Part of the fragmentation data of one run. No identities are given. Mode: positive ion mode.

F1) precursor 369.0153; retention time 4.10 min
  (144.989 724)
  (157.046 974)
  (164.987 549)
  (169.014 549)
  (175.003 674)
  (208.963 500)
  (215.066 774)
  (243.941 500)
  (245.087 724)
  (257.014 674)
  (265.936 524)
  (286.325 524)
  (295.920 624)
  (304.859 500)
  (307.083 999)
  (308.996 699)
  (313.954 599)
  (317.173 599)
  (338.742 824)
  (348.001 599)
  (348.041 874)
  (349.001 874)

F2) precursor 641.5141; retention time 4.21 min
  (187.036 242)
  (248.980 184)
  (340.676 176)
  (343.232 162)
  (355.902 140)
  (492.156 206)
  (509.951 154)
  (521.927 191)
  (530.060 198)
  (532.441 184)
  (542.948 147)
  (550.965 206)
  (568.500 162)
  (579.946 140)
  (583.029 140)
  (588.362 147)
  (594.815 184)
  (594.968 169)
  (601.033 228)
  (602.021 999)
  (617.977 162)
  (636.980 184)

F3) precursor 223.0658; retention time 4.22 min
  (134.943 176)
  (173.079 152)
  (187.969 136)
  (192.080 136)
  (207.032 264)
  (209.013 360)
  (223.065 999)

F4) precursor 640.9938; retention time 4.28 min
  (156.936 274)
  (221.937 342)
  (224.963 274)
  (231.899 397)
  (236.016 383)
  (244.061 315)
  (247.956 328)
  (248.869 301)
  (290.923 301)
  (296.889 411)
  (357.941 397)
  (385.828 301)
  (396.431 424)
  (399.489 438)
  (466.376 287)
  (470.439 411)
  (494.972 287)
  (534.988 602)
  (539.978 287)
  (554.531 274)
  (562.012 287)
  (602.021 999)

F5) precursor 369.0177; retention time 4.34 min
  (167.959 343)
  (184.962 260)
  (208.962 250)
  (245.945 281)
  (250.022 312)
  (269.985 260)
  (286.992 312)
  (294.942 291)
  (301.088 270)
  (302.955 302)
  (309.174 354)
  (319.003 281)
  (321.129 448)
  (328.994 510)
  (338.999 291)
  (341.349 281)
  (344.898 281)
  (348.014 270)
  (349.004 937)
  (360.007 583)
  (367.260 333)
  (369.014 999)

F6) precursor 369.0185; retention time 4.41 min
  (98.980 464)
  (185.951 619)
  (218.913 394)
  (247.929 999)
  (257.143 338)
  (268.909 380)
  (268.993 352)
  (286.943 478)
  (287.949 295)
  (298.233 535)
  (308.938 380)
  (313.938 295)
  (316.951 380)
  (321.173 520)
  (333.047 520)
  (339.004 338)
  (347.995 295)
  (348.746 591)
  (349.003 957)
  (356.017 281)
  (358.013 310)
  (369.023 380)

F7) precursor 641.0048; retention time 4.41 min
  (114.054 237)
  (182.969 237)
  (209.937 247)
  (283.006 287)
  (293.041 247)
  (333.795 287)
  (353.038 287)
  (366.425 267)
  (376.040 267)
  (393.966 317)
  (466.405 445)
  (467.067 237)
  (473.954 257)
  (493.020 415)
  (531.158 326)
  (559.528 356)
  (564.076 326)
  (587.982 257)
  (601.958 257)
  (602.005 277)
  (607.919 366)
  (641.007 999)

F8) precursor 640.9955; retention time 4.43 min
  (124.013 155)
  (132.005 162)
  (180.979 331)
  (184.972 223)
  (237.132 135)
  (252.933 182)
  (265.943 203)
  (274.932 257)
  (288.963 223)
  (337.141 223)
  (349.033 203)
  (454.034 203)
  (474.502 223)
  (485.231 135)
  (490.908 135)
  (494.935 149)
  (516.949 270)
  (538.970 236)
  (575.015 135)
  (602.021 823)
  (637.971 203)
  (641.001 999)

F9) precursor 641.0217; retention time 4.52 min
  (177.000 413)
  (254.921 565)
  (262.885 651)
  (285.950 413)
  (287.948 543)
  (306.989 478)
  (331.948 673)
  (393.957 999)
  (404.988 478)
  (420.979 586)
  (424.102 391)
  (435.900 608)
  (463.480 413)
  (477.976 500)
  (508.990 434)
  (533.981 434)
  (537.106 413)
  (560.922 456)
  (601.036 413)
  (603.031 500)
  (622.038 521)
  (623.055 456)

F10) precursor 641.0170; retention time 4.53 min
  (120.078 491)
  (131.974 708)
  (149.013 436)
  (187.034 781)
  (240.996 418)
  (247.937 454)
  (314.821 563)
  (339.007 563)
  (375.163 454)
  (385.017 436)
  (416.245 491)
  (473.948 454)
  (482.930 454)
  (488.496 436)
  (546.175 454)
  (553.007 854)
  (564.840 545)
  (599.508 545)
  (602.026 999)
  (602.986 491)
  (622.038 672)
  (637.976 581)

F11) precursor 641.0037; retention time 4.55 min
  (125.993 329)
  (227.928 252)
  (293.042 318)
  (310.036 351)
  (345.032 230)
  (361.992 373)
  (408.836 285)
  (418.003 241)
  (426.839 252)
  (442.975 230)
  (468.907 230)
  (475.011 285)
  (487.101 384)
  (510.036 252)
  (525.036 220)
  (573.056 329)
  (582.010 220)
  (602.039 274)
  (603.030 230)
  (637.994 263)
  (639.030 362)
  (641.003 999)

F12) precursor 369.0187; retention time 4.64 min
  (138.981 615)
  (170.970 640)
  (175.051 845)
  (205.085 717)
  (210.884 563)
  (229.932 563)
  (264.013 845)
  (279.805 589)
  (287.727 615)
  (288.169 692)
  (288.927 589)
  (290.988 871)
  (308.999 743)
  (314.762 717)
  (324.974 819)
  (327.159 563)
  (347.066 999)
  (348.003 666)
  (348.718 743)
  (349.005 640)
  (349.262 640)
  (357.707 589)

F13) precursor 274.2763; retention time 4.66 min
  (85.102 31)
  (88.074 40)
  (105.060 18)
  (106.088 22)
  (115.083 18)
  (133.036 36)
  (135.013 17)
  (173.012 15)
  (188.972 27)
  (233.038 14)
  (234.953 30)
  (252.963 18)
  (256.266 124)
  (256.297 23)
  (274.274 999)

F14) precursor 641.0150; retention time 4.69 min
  (144.930 360)
  (179.051 475)
  (192.981 393)
  (250.974 409)
  (256.301 393)
  (264.974 360)
  (412.190 541)
  (415.346 459)
  (436.977 377)
  (455.025 393)
  (460.972 393)
  (471.951 393)
  (478.901 442)
  (484.874 409)
  (517.999 393)
  (534.983 393)
  (535.621 491)
  (538.018 606)
  (548.055 426)
  (552.963 999)
  (595.073 459)
  (602.027 983)

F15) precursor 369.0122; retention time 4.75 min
  (119.062 380)
  (214.077 310)
  (225.998 310)
  (243.947 703)
  (247.927 366)
  (252.044 352)
  (266.970 563)
  (282.945 310)
  (284.972 464)
  (302.948 352)
  (312.027 324)
  (317.999 380)
  (318.995 464)
  (325.943 352)
  (333.955 324)
  (337.712 436)
  (339.005 999)
  (348.724 450)
  (349.011 338)
  (349.946 324)
  (358.014 366)
  (367.253 422)

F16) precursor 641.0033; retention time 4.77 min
  (183.982 415)
  (308.932 415)
  (325.259 384)
  (334.926 415)
  (340.918 384)
  (359.197 584)
  (366.980 384)
  (393.972 538)
  (402.996 369)
  (417.957 492)
  (520.027 384)
  (521.035 400)
  (535.987 446)
  (548.472 415)
  (559.558 538)
  (575.986 400)
  (581.913 400)
  (597.948 369)
  (602.020 692)
  (612.682 400)
  (639.042 446)
  (641.009 999)

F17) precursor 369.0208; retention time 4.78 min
  (131.096 845)
  (184.943 666)
  (203.961 538)
  (245.929 743)
  (251.920 615)
  (263.054 615)
  (273.122 794)
  (285.023 819)
  (296.978 563)
  (304.163 692)
  (311.936 999)
  (312.986 768)
  (319.977 563)
  (328.008 666)
  (328.667 563)
  (339.004 615)
  (346.996 717)
  (348.991 948)
  (355.943 563)
  (358.017 819)
  (359.992 640)
  (364.444 743)

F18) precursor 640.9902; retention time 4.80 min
  (226.958 259)
  (238.951 296)
  (239.136 204)
  (252.005 240)
  (282.987 194)
  (300.937 213)
  (332.991 324)
  (341.871 194)
  (352.907 185)
  (421.008 259)
  (451.014 176)
  (481.032 185)
  (517.933 314)
  (556.852 305)
  (561.979 176)
  (573.809 204)
  (577.920 250)
  (593.004 176)
  (599.010 231)
  (602.029 999)
  (603.025 389)
  (623.051 185)

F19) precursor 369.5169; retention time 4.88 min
  (120.979 321)
  (151.072 392)
  (170.999 476)
  (212.922 321)
  (247.925 523)
  (253.923 369)
  (278.895 345)
  (306.987 345)
  (311.947 559)
  (313.928 380)
  (317.947 297)
  (326.007 369)
  (328.022 345)
  (328.113 345)
  (328.364 321)
  (348.011 321)
  (348.701 357)
  (349.004 999)
  (349.033 452)
  (351.003 392)
  (351.037 452)
  (358.013 428)

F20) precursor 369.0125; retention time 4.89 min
  (117.997 489)
  (131.085 574)
  (182.227 510)
  (214.992 510)
  (227.093 446)
  (233.969 617)
  (247.937 638)
  (250.898 638)
  (254.898 659)
  (255.117 425)
  (260.060 872)
  (268.063 786)
  (269.995 468)
  (286.001 999)
  (287.048 446)
  (305.051 531)
  (313.108 531)
  (329.748 659)
  (332.940 553)
  (339.724 489)
  (360.008 999)
  (367.234 531)

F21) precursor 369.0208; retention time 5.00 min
  (185.948 474)
  (230.027 525)
  (238.024 474)
  (240.845 423)
  (247.935 677)
  (255.135 440)
  (269.148 457)
  (282.985 423)
  (288.927 440)
  (295.964 406)
  (297.986 457)
  (306.740 559)
  (328.995 576)
  (332.988 508)
  (335.051 474)
  (337.012 440)
  (337.984 508)
  (340.013 610)
  (349.000 999)
  (349.994 559)
  (357.998 542)
  (367.204 491)

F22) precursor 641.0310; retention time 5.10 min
  (152.942 300)
  (154.996 300)
  (327.155 385)
  (330.998 285)
  (331.218 471)
  (334.953 314)
  (343.012 342)
  (420.014 328)
  (424.889 314)
  (425.317 342)
  (485.876 385)
  (521.152 314)
  (540.034 428)
  (540.914 271)
  (540.995 285)
  (545.591 328)
  (572.093 371)
  (581.826 300)
  (587.528 371)
  (597.982 314)
  (602.027 999)
  (622.037 285)

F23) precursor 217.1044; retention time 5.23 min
  (147.079 67)
  (147.996 104)
  (158.997 76)
  (182.027 137)
  (185.040 85)
  (188.001 76)
  (189.009 67)
  (201.034 61)
  (208.991 49)
  (217.107 999)

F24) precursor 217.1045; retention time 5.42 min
  (82.984 90)
  (100.995 105)
  (103.014 84)
  (120.978 93)
  (153.943 51)
  (170.980 114)
  (174.990 72)
  (194.000 87)
  (217.105 999)

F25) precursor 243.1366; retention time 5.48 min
  (111.115 48)
  (124.078 48)
  (200.118 58)
  (243.138 999)

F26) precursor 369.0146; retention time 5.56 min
  (136.920 343)
  (159.928 359)
  (167.006 359)
  (194.954 390)
  (206.971 375)
  (209.962 343)
  (247.934 999)
  (252.995 421)
  (280.909 375)
  (283.089 390)
  (287.950 453)
  (303.944 375)
  (317.738 343)
  (328.026 437)
  (334.989 406)
  (336.055 421)
  (338.993 968)
  (347.746 343)
  (348.004 515)
  (348.778 343)
  (367.035 453)
  (367.207 406)

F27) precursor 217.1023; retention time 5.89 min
  (128.986 83)
  (144.048 76)
  (149.010 83)
  (192.949 55)
  (193.002 86)
  (195.016 76)
  (201.028 100)
  (211.008 62)
  (215.091 76)
  (217.105 999)

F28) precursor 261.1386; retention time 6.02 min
  (161.944 776)
  (165.049 739)
  (174.108 999)
  (210.917 629)
  (220.109 962)
  (236.946 888)
  (237.030 776)
  (259.161 739)

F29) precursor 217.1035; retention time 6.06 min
  (80.952 58)
  (82.945 51)
  (93.057 55)
  (130.994 58)
  (177.012 116)
  (189.044 58)
  (192.051 72)
  (209.076 55)
  (217.106 999)

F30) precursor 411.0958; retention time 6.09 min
  (99.978 98)
  (160.993 95)
  (162.857 53)
  (165.058 53)
  (233.986 68)
  (240.910 74)
  (243.942 98)
  (257.021 59)
  (288.989 65)
  (316.996 71)
  (317.027 119)
  (350.896 80)
  (354.116 62)
  (357.105 68)
  (359.015 77)
  (364.402 71)
  (379.130 59)
  (382.031 116)
  (400.477 80)
  (406.996 62)
  (409.261 86)
  (411.091 999)

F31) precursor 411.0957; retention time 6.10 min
  (98.973 66)
  (149.020 72)
  (177.008 69)
  (191.022 66)
  (203.114 66)
  (223.098 72)
  (225.062 69)
  (227.043 86)
  (233.115 69)
  (307.992 81)
  (326.992 66)
  (331.929 72)
  (341.060 69)
  (341.877 104)
  (348.087 81)
  (354.333 66)
  (365.299 95)
  (376.004 75)
  (382.244 83)
  (383.446 101)
  (409.182 75)
  (411.096 999)

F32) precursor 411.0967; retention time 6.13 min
  (91.962 63)
  (100.942 69)
  (109.097 91)
  (115.961 82)
  (118.904 69)
  (128.992 123)
  (189.010 72)
  (191.023 91)
  (228.954 63)
  (273.099 123)
  (281.698 85)
  (284.999 82)
  (289.812 66)
  (320.975 107)
  (342.851 72)
  (352.006 85)
  (389.698 85)
  (391.026 66)
  (396.415 88)
  (409.238 91)
  (409.277 69)
  (411.098 999)

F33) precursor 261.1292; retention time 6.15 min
  (84.960 72)
  (158.997 57)
  (167.045 97)
  (216.027 66)
  (237.030 52)
  (240.094 115)
  (258.203 63)
  (261.132 999)

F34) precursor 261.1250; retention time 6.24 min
  (144.066 812)
  (170.947 937)
  (189.002 843)
  (206.913 999)
  (234.105 687)
  (235.020 656)
  (238.006 843)
  (244.060 531)

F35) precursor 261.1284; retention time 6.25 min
  (129.037 75)
  (155.977 75)
  (161.066 109)
  (175.071 69)
  (176.940 57)
  (182.994 60)
  (240.078 94)
  (261.132 999)

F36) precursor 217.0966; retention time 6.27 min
  (120.996 904)
  (135.002 404)
  (156.983 452)
  (158.082 880)
  (174.952 452)
  (190.164 738)
  (193.899 428)
  (204.110 999)

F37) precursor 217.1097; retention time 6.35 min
  (133.934 63)
  (152.971 53)
  (171.012 106)
  (181.034 79)
  (203.022 56)
  (203.105 86)
  (207.025 76)
  (217.108 999)

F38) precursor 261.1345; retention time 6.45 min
  (151.041 74)
  (193.111 59)
  (214.038 47)
  (221.035 65)
  (221.935 115)
  (261.133 999)

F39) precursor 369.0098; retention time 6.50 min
  (99.992 452)
  (113.066 595)
  (130.098 928)
  (208.067 833)
  (209.076 595)
  (210.919 642)
  (246.938 761)
  (251.924 476)
  (276.985 452)
  (303.046 619)
  (304.097 833)
  (314.219 738)
  (321.147 642)
  (327.133 714)
  (334.950 476)
  (335.985 571)
  (339.400 523)
  (349.001 571)
  (360.004 999)
  (365.939 833)
  (367.240 595)
  (367.267 951)

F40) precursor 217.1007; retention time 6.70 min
  (80.948 486)
  (84.961 999)
  (152.986 486)
  (170.120 594)
  (177.012 621)
  (193.003 486)

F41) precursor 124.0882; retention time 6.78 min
  (99.946 68)
  (102.972 62)
  (115.946 49)
  (124.086 999)

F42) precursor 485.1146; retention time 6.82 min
  (216.027 58)
  (234.106 54)
  (248.982 44)
  (281.218 44)
  (301.069 48)
  (318.018 34)
  (322.839 36)
  (353.194 38)
  (384.229 42)
  (401.249 40)
  (425.908 62)
  (446.991 40)
  (466.158 40)
  (480.073 34)
  (485.116 999)

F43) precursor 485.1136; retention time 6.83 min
  (223.048 60)
  (224.060 57)
  (226.041 52)
  (259.016 49)
  (272.023 57)
  (313.256 60)
  (327.190 65)
  (328.006 85)
  (350.845 109)
  (367.867 44)
  (376.934 46)
  (433.028 150)
  (447.093 60)
  (461.856 55)
  (468.404 79)
  (482.266 55)
  (483.243 46)
  (485.112 999)

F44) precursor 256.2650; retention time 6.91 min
  (83.087 51)
  (84.959 43)
  (116.089 82)
  (163.150 48)
  (186.994 51)
  (200.941 46)
  (219.207 75)
  (228.206 70)
  (239.109 104)
  (251.916 41)
  (256.263 999)

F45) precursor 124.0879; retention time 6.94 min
  (124.086 999)

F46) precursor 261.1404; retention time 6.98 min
  (235.114 999)

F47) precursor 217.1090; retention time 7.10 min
  (100.991 50)
  (133.966 60)
  (171.943 44)
  (177.117 81)
  (217.106 999)

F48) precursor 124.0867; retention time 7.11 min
  (115.969 61)
  (124.086 999)

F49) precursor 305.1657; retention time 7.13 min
  (80.937 999)
  (192.938 620)
  (204.119 896)
  (216.870 620)
  (220.883 896)
  (234.881 896)

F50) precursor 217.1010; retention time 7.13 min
  (133.925 999)
  (169.989 431)
  (173.082 431)
  (174.955 545)
  (186.100 363)
  (209.070 659)

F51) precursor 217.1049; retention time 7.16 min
  (133.926 139)
  (151.933 59)
  (217.105 999)

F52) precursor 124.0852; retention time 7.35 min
  (84.957 44)
  (124.088 999)

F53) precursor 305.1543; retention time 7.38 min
  (80.947 59)
  (179.113 73)
  (185.048 79)
  (226.935 50)
  (262.183 76)
  (276.835 71)
  (303.238 62)
  (305.155 999)

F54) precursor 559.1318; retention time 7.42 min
  (123.041 25)
  (223.062 23)
  (224.059 26)
  (225.047 23)
  (240.906 18)
  (248.108 34)
  (255.066 26)
  (299.059 24)
  (331.210 23)
  (355.072 26)
  (373.096 57)
  (382.982 27)
  (402.961 28)
  (459.012 18)
  (480.922 35)
  (514.912 19)
  (518.090 18)
  (521.684 18)
  (536.900 25)
  (557.084 20)
  (559.131 999)

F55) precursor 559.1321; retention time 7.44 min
  (80.944 17)
  (223.056 28)
  (224.053 14)
  (225.069 17)
  (226.043 19)
  (235.053 16)
  (258.251 15)
  (267.018 15)
  (285.019 18)
  (298.674 20)
  (299.052 13)
  (300.060 18)
  (301.062 13)
  (328.818 16)
  (335.219 17)
  (361.825 16)
  (362.976 16)
  (371.098 29)
  (373.091 37)
  (441.282 15)
  (525.290 14)
  (559.131 999)

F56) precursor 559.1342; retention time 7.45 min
  (82.946 28)
  (107.088 54)
  (192.980 29)
  (224.079 53)
  (289.148 45)
  (296.918 28)
  (299.077 36)
  (301.210 31)
  (302.065 28)
  (347.057 28)
  (356.072 37)
  (359.034 37)
  (371.131 45)
  (372.086 29)
  (373.088 43)
  (374.110 78)
  (462.905 33)
  (515.984 28)
  (521.140 31)
  (541.982 28)
  (555.340 42)
  (559.133 999)

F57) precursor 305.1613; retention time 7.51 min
  (159.110 88)
  (186.123 46)
  (190.049 43)
  (259.126 51)
  (289.146 56)
  (303.143 153)
  (305.159 999)

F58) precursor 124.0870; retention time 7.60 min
  (84.046 68)
  (124.087 999)

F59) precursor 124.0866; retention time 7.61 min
  (123.090 129)
  (124.053 56)
  (124.086 999)

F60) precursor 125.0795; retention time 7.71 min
  (97.079 180)
  (107.083 180)
  (115.964 319)
  (125.080 999)

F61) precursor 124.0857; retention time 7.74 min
  (96.085 32)
  (124.087 999)

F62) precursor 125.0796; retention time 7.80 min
  (83.061 94)
  (84.043 142)
  (115.965 142)
  (125.083 999)

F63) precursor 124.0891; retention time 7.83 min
  (102.959 34)
  (115.960 29)
  (124.088 999)

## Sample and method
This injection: a blank or control run
